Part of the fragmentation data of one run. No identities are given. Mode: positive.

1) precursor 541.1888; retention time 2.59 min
[541.189,999],
[539.267,145],
[329.092,120],
[337.105,115],
[523.268,95],
[234.089,81],
[479.187,81],
[539.221,78],
[338.105,77],
[481.168,63],
[133.088,61],
[181.048,60],
[511.012,58],
[323.149,57],
[539.162,57],
[217.077,55],
[89.058,54],
[285.013,54],
[498.490,53],
[179.068,52],
[225.110,51],
[239.093,51]

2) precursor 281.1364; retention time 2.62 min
[281.135,999],
[265.141,100],
[265.069,69],
[193.083,68],
[263.128,59],
[123.126,48],
[152.106,47],
[270.052,47],
[84.051,45],
[108.059,45],
[139.038,45],
[183.110,45],
[250.055,45],
[263.149,45],
[109.064,42],
[183.087,42],
[272.109,42],
[105.073,41],
[107.047,41],
[167.063,41],
[202.111,40],
[221.157,40]

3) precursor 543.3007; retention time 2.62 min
[543.299,999],
[337.106,583],
[541.260,410],
[541.193,395],
[89.056,339],
[305.154,256],
[133.083,244],
[177.118,204],
[283.154,188],
[451.489,176],
[99.044,166],
[155.079,154],
[393.214,154],
[205.049,151],
[298.134,145],
[499.267,145],
[439.134,133],
[263.130,130],
[454.254,120],
[523.282,120],
[261.128,114],
[507.501,114]

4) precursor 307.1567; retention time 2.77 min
[182.083,999],
[289.154,920],
[305.139,579],
[290.153,523],
[152.072,452],
[175.116,388],
[291.084,388],
[245.080,357],
[131.087,341],
[183.079,341],
[136.077,333],
[271.153,333],
[145.063,309],
[148.053,309],
[188.071,301],
[305.197,293],
[210.138,278],
[233.075,278],
[261.139,278],
[265.026,278],
[222.103,262],
[263.125,254]

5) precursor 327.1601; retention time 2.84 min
[182.082,999],
[137.059,902],
[164.071,811],
[163.077,567],
[301.133,567],
[327.164,540],
[133.066,490],
[325.197,441],
[136.077,312],
[229.077,291],
[183.086,285],
[295.132,244],
[283.124,190],
[309.171,176],
[131.051,156],
[126.090,147],
[325.160,145],
[145.060,142],
[182.055,138],
[175.078,133],
[267.110,127],
[181.052,124]

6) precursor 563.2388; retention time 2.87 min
[563.238,999],
[319.110,767],
[245.072,575],
[337.105,395],
[263.079,284],
[247.097,246],
[267.153,239],
[275.094,194],
[561.262,192],
[301.096,187],
[149.062,185],
[209.049,165],
[227.061,149],
[285.134,144],
[299.145,144],
[321.164,144],
[293.156,133],
[320.109,120],
[274.104,117],
[317.071,110],
[219.128,101],
[301.128,101]

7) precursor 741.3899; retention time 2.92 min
[741.390,999],
[737.447,16],
[134.088,15],
[429.183,12],
[738.453,10],
[87.047,10],
[181.046,10],
[462.705,9],
[133.087,9],
[304.101,9],
[439.206,9],
[354.147,9],
[89.062,8],
[217.105,8],
[212.128,8],
[341.160,8],
[323.104,8],
[99.044,7],
[122.068,7],
[227.137,7],
[429.085,7],
[723.435,7]

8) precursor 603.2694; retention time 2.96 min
[415.165,999],
[245.070,369],
[263.081,366],
[416.169,229],
[227.060,180],
[209.048,52],
[433.174,47],
[264.084,45]

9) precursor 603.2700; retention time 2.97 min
[415.165,999],
[263.081,346],
[245.070,307],
[416.167,164],
[227.060,150]

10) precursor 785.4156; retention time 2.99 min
[785.413,999],
[781.466,51],
[395.197,31],
[473.139,31],
[89.063,31],
[781.374,28],
[249.116,27],
[599.274,27],
[783.291,27],
[409.217,26],
[596.184,24],
[443.146,23],
[498.167,22],
[356.116,22],
[782.490,22],
[599.307,21],
[425.124,18],
[347.149,17],
[517.203,17],
[239.119,17],
[245.130,17],
[303.181,17]

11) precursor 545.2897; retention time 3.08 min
[545.288,999],
[542.279,436],
[337.106,429],
[542.781,323],
[534.294,226],
[89.060,182],
[133.087,156],
[543.289,107],
[534.802,96],
[535.295,78],
[338.111,67],
[207.053,60],
[305.161,54],
[181.049,54],
[217.111,54],
[261.134,53],
[520.273,52],
[243.126,50],
[87.043,50],
[349.183,50],
[393.211,50],
[233.076,42]

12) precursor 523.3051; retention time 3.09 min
[89.059,999],
[133.086,838],
[177.114,467],
[520.271,407],
[239.152,299],
[337.110,296],
[521.270,287],
[371.229,281],
[195.120,266],
[521.227,248],
[521.171,233],
[243.125,212],
[137.062,203],
[327.197,200],
[208.767,194],
[520.772,182],
[134.091,176],
[87.041,174],
[393.208,174],
[283.178,161],
[277.091,155],
[512.780,141]

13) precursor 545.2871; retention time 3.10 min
[545.286,999],
[337.106,323],
[542.278,272],
[89.059,181],
[133.086,164],
[542.786,161],
[543.276,104],
[529.158,77],
[177.113,71],
[437.242,66],
[534.296,65],
[365.132,63],
[217.105,62],
[181.050,58],
[261.130,58],
[415.253,56],
[542.207,56],
[233.064,47],
[149.062,44],
[305.161,44],
[393.208,42],
[461.245,42]

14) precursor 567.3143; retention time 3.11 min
[564.291,999],
[133.088,525],
[556.309,474],
[556.812,472],
[564.787,414],
[89.061,322],
[565.285,218],
[87.043,140],
[134.089,135],
[565.790,134],
[337.103,121],
[565.331,106],
[393.209,99],
[321.119,95],
[376.223,89],
[217.104,87],
[175.097,85],
[177.114,84],
[549.291,82],
[149.059,80],
[512.796,80],
[433.212,77]

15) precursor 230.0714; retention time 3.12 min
[230.071,999],
[105.034,547],
[215.023,281],
[149.061,242],
[197.014,210],
[179.004,143],
[150.065,134],
[207.054,101],
[160.993,94],
[225.067,71],
[163.026,69],
[106.037,52],
[181.039,48],
[216.032,42],
[77.039,31],
[119.001,28],
[212.100,25],
[95.049,23],
[151.064,22]

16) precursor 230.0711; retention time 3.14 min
[230.071,999],
[105.034,560],
[215.024,250],
[197.013,194],
[149.060,175],
[179.002,173],
[150.064,138],
[163.028,76],
[160.993,65],
[207.055,65],
[106.037,64],
[181.038,53],
[225.062,41],
[212.101,37],
[77.037,29]

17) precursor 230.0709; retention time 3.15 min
[230.072,999],
[105.033,694],
[197.013,462],
[215.026,293],
[150.065,284],
[149.061,197],
[179.004,193],
[207.054,95],
[106.035,93],
[225.065,86],
[163.026,80],
[160.992,66],
[212.105,63],
[77.038,44],
[104.079,41],
[161.999,36],
[216.029,34],
[181.041,30],
[137.019,28]

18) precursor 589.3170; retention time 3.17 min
[589.315,999],
[586.305,315],
[586.812,169],
[578.322,141],
[133.086,138],
[578.826,133],
[587.321,106],
[89.060,79],
[579.324,60],
[349.182,59],
[177.111,58],
[207.054,53],
[305.162,41],
[261.129,36],
[579.822,35],
[587.802,34],
[437.237,28],
[287.156,27],
[377.186,27],
[361.179,26],
[580.332,26],
[277.096,24]

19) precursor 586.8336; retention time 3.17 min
[578.324,999],
[133.085,853],
[89.059,538],
[578.821,497],
[393.211,419],
[481.263,269],
[579.325,255],
[567.830,212],
[243.122,194],
[437.241,184],
[567.331,180],
[177.091,164],
[331.172,162],
[349.197,150],
[283.162,148],
[199.098,140],
[155.070,131],
[565.268,131],
[575.839,131],
[87.043,129],
[585.295,127],
[207.051,121]

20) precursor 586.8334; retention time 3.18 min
[578.322,999],
[89.059,671],
[133.086,618],
[578.824,338],
[481.263,232],
[243.121,187],
[349.180,187],
[377.145,152],
[437.230,152],
[482.265,152],
[207.058,140],
[239.153,137],
[514.296,133],
[217.108,131],
[584.260,123],
[575.840,119],
[579.327,119],
[375.193,117],
[261.103,113],
[567.332,111],
[175.102,105],
[233.083,103]

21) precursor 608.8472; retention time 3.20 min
[600.333,999],
[600.837,704],
[133.085,494],
[89.060,354],
[177.114,344],
[365.139,300],
[349.182,202],
[267.120,191],
[437.244,178],
[393.208,164],
[189.046,149],
[305.154,149],
[243.123,146],
[345.178,142],
[481.268,137],
[367.208,125],
[601.330,124],
[607.214,117],
[598.360,115],
[607.318,115],
[151.078,112],
[217.097,103]

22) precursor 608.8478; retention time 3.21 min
[600.336,999],
[600.840,412],
[133.084,380],
[261.133,326],
[89.058,313],
[598.358,259],
[365.137,248],
[601.344,226],
[371.195,197],
[177.112,173],
[589.341,164],
[217.102,159],
[287.145,156],
[337.097,156],
[180.101,145],
[393.216,143],
[87.042,134],
[207.052,132],
[111.040,127],
[321.126,127],
[481.263,123],
[305.158,113]

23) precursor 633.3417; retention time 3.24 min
[633.340,999],
[630.329,371],
[622.350,297],
[630.836,234],
[622.851,175],
[631.335,167],
[89.061,134],
[133.086,108],
[344.174,94],
[343.170,85],
[623.351,58],
[393.199,58],
[512.236,41],
[481.254,37],
[525.291,36],
[623.860,36],
[137.059,34],
[177.111,33],
[233.069,30],
[437.228,30],
[631.830,28],
[221.143,27]

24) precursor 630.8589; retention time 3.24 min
[622.345,999],
[622.849,794],
[133.085,688],
[89.060,558],
[207.054,174],
[620.381,174],
[611.361,156],
[277.099,145],
[349.182,142],
[619.873,126],
[177.107,125],
[437.239,111],
[327.202,106],
[611.859,102],
[217.102,100],
[629.218,91],
[623.357,90],
[131.069,86],
[482.276,83],
[233.070,79],
[321.170,79],
[525.294,79]

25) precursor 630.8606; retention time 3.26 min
[133.088,999],
[622.351,762],
[89.059,738],
[177.112,594],
[622.854,479],
[619.871,355],
[481.269,321],
[623.356,249],
[243.123,230],
[305.157,199],
[134.088,189],
[199.095,177],
[337.109,172],
[219.121,165],
[503.309,160],
[87.043,146],
[525.284,141],
[316.179,137],
[155.065,125],
[277.101,125],
[323.146,122],
[365.145,120]

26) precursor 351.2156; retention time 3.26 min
[351.214,999],
[235.095,159],
[349.162,129],
[333.203,76],
[349.194,60],
[181.036,52],
[163.076,43],
[200.080,36],
[316.114,36],
[290.096,35],
[333.120,35],
[197.082,34],
[279.121,34],
[335.089,33],
[151.041,31],
[154.124,31],
[164.988,31],
[289.119,29],
[123.062,28],
[131.089,28],
[149.098,28],
[218.165,28]

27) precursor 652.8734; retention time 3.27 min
[337.106,999],
[338.110,216],
[644.363,202],
[89.059,99],
[644.863,95],
[645.367,67],
[133.086,61],
[305.160,44],
[251.081,41]

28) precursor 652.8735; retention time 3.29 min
[337.105,999],
[338.111,166],
[644.360,132],
[133.086,95],
[335.182,90],
[89.059,75],
[644.870,69],
[87.044,45],
[645.373,42],
[177.115,40]

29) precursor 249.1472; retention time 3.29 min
[249.147,999],
[157.084,101],
[225.089,87],
[158.077,78],
[205.062,78],
[179.044,73],
[191.084,73],
[195.114,73],
[198.995,73],
[97.066,70],
[176.132,67],
[129.050,64],
[141.064,64],
[207.103,64],
[229.036,64],
[86.060,62],
[165.090,62],
[247.017,62],
[171.079,50]

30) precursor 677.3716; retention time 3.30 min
[677.369,999],
[365.137,501],
[337.105,344],
[674.359,291],
[674.863,224],
[351.212,190],
[666.877,140],
[666.373,127],
[89.058,120],
[675.382,115],
[366.135,105],
[133.086,100],
[365.201,58],
[335.187,58],
[352.215,52],
[667.374,51],
[338.110,50],
[351.183,50],
[191.074,45],
[177.112,43],
[349.184,43],
[136.079,41]

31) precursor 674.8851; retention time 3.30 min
[365.135,999],
[666.377,596],
[133.085,526],
[89.058,359],
[337.105,352],
[177.112,316],
[666.871,301],
[667.381,264],
[335.185,262],
[351.212,185],
[663.903,180],
[305.155,156],
[664.391,154],
[653.341,147],
[366.142,139],
[673.217,124],
[655.882,121],
[163.075,118],
[673.304,118],
[667.885,116],
[437.237,108],
[652.873,106]

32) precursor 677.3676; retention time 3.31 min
[677.370,999],
[365.138,666],
[674.865,335],
[337.104,304],
[666.375,288],
[133.087,230],
[674.360,229],
[675.384,130],
[366.140,121],
[89.058,104],
[666.877,102],
[335.184,95],
[667.385,79],
[437.235,66],
[365.190,62],
[277.100,60],
[177.112,58],
[481.260,52],
[421.221,50],
[349.170,45],
[351.182,44],
[305.154,43]

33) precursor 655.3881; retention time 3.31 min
[338.108,999],
[337.104,861],
[89.059,699],
[133.085,594],
[652.853,350],
[177.113,318],
[327.205,292],
[652.348,269],
[177.055,209],
[335.181,190],
[644.360,172],
[239.151,170],
[131.070,154],
[178.117,134],
[283.177,132],
[339.113,132],
[633.371,128],
[301.109,126],
[393.204,126],
[644.871,122],
[371.241,118],
[247.096,105]

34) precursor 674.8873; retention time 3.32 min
[365.137,999],
[666.378,750],
[666.876,629],
[133.086,517],
[337.103,500],
[667.377,455],
[89.059,407],
[87.045,251],
[437.242,249],
[177.112,238],
[655.385,231],
[363.173,215],
[663.894,208],
[525.305,181],
[349.189,176],
[672.298,176],
[664.422,160],
[331.170,144],
[337.067,142],
[393.210,135],
[671.345,135],
[233.072,130]

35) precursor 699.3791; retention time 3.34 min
[699.380,999],
[696.374,284],
[696.871,189],
[688.381,172],
[688.880,114],
[133.085,96],
[89.060,88],
[697.386,87],
[689.401,52],
[437.246,47],
[674.864,47],
[481.255,43],
[525.291,42],
[696.792,41],
[196.092,40],
[217.115,39],
[321.186,37],
[283.178,36],
[689.887,36],
[163.076,35],
[177.118,34],
[393.209,34]

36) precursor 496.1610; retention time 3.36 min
[496.160,999],
[259.097,621],
[219.069,322],
[175.076,308],
[244.096,274],
[265.084,246],
[201.055,230],
[493.291,204],
[493.253,199],
[494.228,187],
[272.119,182],
[267.163,179],
[434.164,179],
[167.106,171],
[493.201,165],
[461.291,162],
[146.062,157],
[206.079,157],
[295.107,157],
[298.096,157],
[120.043,151],
[159.050,151]

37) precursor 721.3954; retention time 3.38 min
[721.396,999],
[710.408,382],
[718.908,354],
[719.415,232],
[718.378,213],
[710.895,162],
[407.202,99],
[719.306,94],
[719.355,94],
[711.385,91],
[177.113,88],
[261.153,85],
[405.189,85],
[718.239,85],
[89.058,78],
[317.079,77],
[481.267,74],
[133.086,73],
[181.050,69],
[409.205,69],
[437.261,69],
[503.280,69]

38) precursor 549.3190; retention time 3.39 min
[337.105,999],
[338.118,147],
[89.060,112],
[133.083,89],
[210.118,83],
[233.110,60],
[407.175,60],
[233.079,59],
[222.144,56],
[339.108,53],
[221.144,48],
[366.662,44],
[533.706,44],
[177.106,43],
[241.136,43],
[360.128,43],
[547.233,42],
[547.185,41]

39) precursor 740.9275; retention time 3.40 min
[732.419,999],
[89.058,919],
[738.226,919],
[365.137,872],
[133.084,840],
[427.076,824],
[277.095,808],
[337.114,808],
[732.930,808],
[539.199,793],
[177.112,777],
[256.118,714],
[452.281,698],
[287.142,682],
[395.232,682],
[315.164,650],
[427.138,618],
[676.098,618],
[214.132,602],
[360.184,586],
[380.135,586],
[395.197,586]

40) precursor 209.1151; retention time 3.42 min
[209.117,999],
[149.059,375],
[127.075,225],
[105.033,198],
[133.099,188],
[191.138,169],
[99.043,167],
[99.079,110],
[111.083,94],
[153.092,85],
[118.032,73],
[139.049,65],
[88.047,60],
[143.997,58],
[134.059,56],
[175.031,54],
[83.040,52],
[93.074,52],
[149.095,48],
[160.056,48],
[150.083,46],
[175.058,46]

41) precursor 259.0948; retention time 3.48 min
[259.094,999],
[228.099,100],
[189.075,91],
[208.071,91],
[197.067,86],
[226.030,80],
[107.050,77],
[131.019,75],
[161.126,75],
[205.004,75],
[234.107,75],
[137.098,69],
[207.098,69],
[161.093,66],
[158.089,61],
[191.131,61],
[193.049,61],
[242.143,61],
[189.047,58],
[160.095,55],
[240.908,53],
[171.078,47]

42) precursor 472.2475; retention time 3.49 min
[180.103,999],
[472.247,808],
[293.187,507],
[303.171,410],
[347.160,315],
[261.113,231],
[326.162,149],
[168.065,141],
[181.104,122],
[168.104,120],
[185.099,111],
[348.171,111],
[470.252,111],
[125.082,109],
[150.096,109],
[157.105,97],
[351.150,97],
[213.097,95],
[233.083,95],
[310.109,95],
[219.115,93],
[255.170,93]

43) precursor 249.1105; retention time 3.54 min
[249.109,999],
[145.102,29],
[77.066,28],
[161.100,28],
[155.090,28],
[100.046,26],
[107.070,24],
[146.076,24],
[166.028,24],
[202.997,24],
[164.114,22],
[233.172,22],
[197.051,20],
[133.085,19],
[134.110,19],
[189.097,19],
[205.121,19],
[107.038,18],
[129.092,18],
[191.082,18],
[120.079,16],
[150.079,16]

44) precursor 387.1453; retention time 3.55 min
[337.111,999],
[369.135,989],
[265.090,427],
[167.073,383],
[305.078,362],
[339.122,339],
[351.122,301],
[385.224,284],
[152.045,278],
[195.067,271],
[319.101,271],
[291.100,240],
[279.097,207],
[191.079,196],
[203.078,196],
[370.135,196],
[357.130,190],
[234.116,183],
[277.087,183],
[320.107,176],
[121.070,173],
[323.091,173]

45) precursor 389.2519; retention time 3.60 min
[389.250,999],
[387.182,67],
[387.150,52],
[387.232,46],
[308.057,39],
[147.117,38],
[172.989,37],
[235.097,37],
[319.103,36],
[341.194,34],
[181.046,31],
[369.246,31],
[287.082,30],
[292.132,30],
[152.112,29],
[266.133,29],
[370.211,29],
[199.098,28],
[232.111,28],
[111.084,27],
[125.097,27],
[217.081,27]

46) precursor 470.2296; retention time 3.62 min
[345.144,999],
[470.228,410],
[346.147,191],
[467.260,86],
[163.112,59],
[317.148,54],
[213.104,48],
[213.143,47],
[327.130,44]

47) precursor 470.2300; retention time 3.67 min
[345.146,999],
[470.227,266],
[346.150,207],
[162.089,41]

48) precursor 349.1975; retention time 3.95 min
[349.199,999],
[177.052,90],
[125.096,84],
[251.125,77],
[145.860,73],
[347.181,73],
[303.077,71],
[126.100,68],
[311.231,68],
[139.116,66],
[287.175,62],
[119.085,60],
[205.125,60],
[231.093,58],
[269.235,58],
[242.132,57],
[291.158,57],
[177.138,55],
[180.077,54],
[312.183,54],
[152.117,52],
[187.155,52]

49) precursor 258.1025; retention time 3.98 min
[258.101,999],
[215.023,729],
[197.011,571],
[179.002,382],
[163.076,340],
[164.081,280],
[105.035,269],
[197.086,171],
[191.059,90],
[206.087,90],
[166.060,89],
[117.089,70],
[240.130,70],
[160.989,67],
[209.069,64],
[198.015,60],
[117.003,56],
[180.004,48],
[233.036,45],
[133.015,43],
[197.804,38],
[216.025,35]

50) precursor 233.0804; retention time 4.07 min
[233.080,999],
[139.054,60],
[158.058,58],
[212.111,58],
[220.094,57],
[173.046,52],
[214.093,51],
[216.022,51],
[164.088,49],
[209.074,49],
[151.023,41],
[81.071,35],
[136.930,35],
[168.155,35],
[215.139,35],
[158.021,34],
[159.007,34],
[171.038,34],
[194.021,34],
[208.887,34],
[216.140,34],
[211.108,32]

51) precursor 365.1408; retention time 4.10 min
[365.138,999],
[363.222,37],
[306.870,26],
[349.202,25],
[246.115,25],
[173.094,24],
[310.201,24],
[91.107,23],
[232.136,23],
[323.078,21],
[309.721,20],
[127.109,20],
[178.084,20],
[209.130,20],
[253.025,19],
[287.107,19],
[168.114,19],
[216.075,19],
[231.135,19],
[334.104,19],
[267.090,18],
[81.070,17]

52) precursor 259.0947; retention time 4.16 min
[259.092,999],
[218.100,74],
[163.149,52],
[117.072,47],
[202.100,47],
[221.111,47],
[225.110,47],
[118.920,42],
[84.089,40],
[143.036,40],
[240.178,37],
[131.085,35],
[257.125,35],
[201.076,33],
[247.138,32],
[257.282,32],
[206.159,30],
[229.072,28],
[233.032,28]

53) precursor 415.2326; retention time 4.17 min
[415.230,999],
[125.095,288],
[189.112,272],
[242.125,222],
[171.101,192],
[149.057,165],
[387.172,162],
[137.060,151],
[83.086,140],
[200.089,129],
[224.111,129],
[288.133,129],
[86.066,126],
[173.134,126],
[227.132,126],
[281.186,126],
[191.071,121],
[241.137,121],
[230.154,112],
[413.170,110],
[135.082,107],
[216.104,102]

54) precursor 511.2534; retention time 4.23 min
[511.254,999],
[509.258,140],
[509.304,111],
[311.066,69],
[367.186,69],
[111.080,63],
[144.082,62],
[491.298,61],
[96.055,58],
[237.151,58],
[353.153,57],
[491.262,55],
[226.824,54],
[237.114,54],
[110.926,49],
[267.125,49],
[359.272,49],
[457.297,48],
[491.234,47],
[195.166,45],
[445.274,45],
[223.175,44]

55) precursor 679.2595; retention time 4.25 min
[365.138,999],
[337.105,405],
[366.141,124],
[338.112,96],
[367.211,53],
[367.131,49],
[353.228,47],
[163.076,41]

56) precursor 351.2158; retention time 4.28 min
[351.213,999],
[349.191,72],
[333.216,64],
[208.056,54],
[227.983,51],
[208.103,50],
[169.105,49],
[143.115,46],
[331.169,46],
[85.028,45],
[167.094,45],
[273.094,43],
[321.173,43],
[303.124,42],
[269.078,40],
[91.053,38],
[183.034,38],
[183.135,38],
[177.094,36],
[275.161,36],
[138.050,35],
[139.072,35]

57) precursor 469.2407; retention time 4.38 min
[469.240,999],
[467.222,290],
[467.261,178],
[227.131,126],
[279.156,97],
[121.105,92],
[99.043,89],
[133.104,82],
[349.220,79],
[245.135,74],
[379.831,72],
[229.076,70],
[307.194,70],
[367.169,69],
[449.162,67],
[223.106,62],
[338.270,59],
[350.433,59],
[400.812,59],
[466.296,59],
[156.093,57],
[211.078,57]

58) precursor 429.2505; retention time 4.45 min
[429.251,999],
[193.087,182],
[241.142,170],
[396.258,170],
[189.109,165],
[411.235,156],
[149.064,150],
[375.220,145],
[377.285,142],
[255.176,136],
[167.107,131],
[151.111,125],
[139.110,122],
[227.125,122],
[427.201,116],
[391.304,114],
[151.008,108],
[229.070,108],
[261.046,108],
[427.259,108],
[239.164,102],
[95.091,99]

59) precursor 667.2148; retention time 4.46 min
[353.101,999],
[337.105,595],
[354.102,211],
[338.108,135],
[337.201,58],
[353.048,44]

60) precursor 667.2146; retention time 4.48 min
[353.101,999],
[337.104,458],
[354.103,122],
[338.106,108],
[665.305,57],
[353.228,46]

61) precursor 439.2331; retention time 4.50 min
[439.229,999],
[437.281,302],
[437.242,295],
[436.276,266],
[133.100,138],
[119.087,136],
[343.265,125],
[437.209,125],
[195.135,115],
[205.172,115],
[189.116,113],
[321.213,113],
[275.228,105],
[347.222,97],
[244.069,95],
[377.235,92],
[137.099,90],
[276.199,90],
[117.069,87],
[193.045,87],
[84.086,85],
[125.059,85]

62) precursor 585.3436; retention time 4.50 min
[583.240,999],
[583.297,337],
[583.340,317],
[463.195,261],
[524.205,223],
[582.365,195],
[201.128,164],
[337.105,139],
[523.208,139],
[567.262,136],
[404.181,125],
[141.092,122],
[464.197,114],
[265.185,111],
[568.349,111],
[580.245,111],
[365.178,109],
[403.181,109],
[428.220,109],
[499.248,109],
[251.132,106],
[552.605,106]

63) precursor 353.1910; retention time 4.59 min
[353.192,999],
[351.219,325],
[351.186,146],
[163.112,93],
[137.096,73],
[239.914,73],
[315.223,65],
[334.204,61],
[157.092,56],
[269.186,56],
[125.095,53],
[191.140,53],
[291.193,53],
[296.188,53],
[333.046,51],
[122.982,50],
[177.164,50],
[77.029,48],
[153.134,48],
[292.091,48],
[319.238,48],
[303.126,46]

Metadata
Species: Homo sapiens
MS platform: maXis
Preparation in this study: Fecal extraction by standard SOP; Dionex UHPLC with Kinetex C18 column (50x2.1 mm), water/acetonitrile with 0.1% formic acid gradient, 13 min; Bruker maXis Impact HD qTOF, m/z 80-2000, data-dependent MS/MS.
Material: feces
Study: Danone fermentation study
Keywords: fecal, fermentation, fermented foods
MassIVE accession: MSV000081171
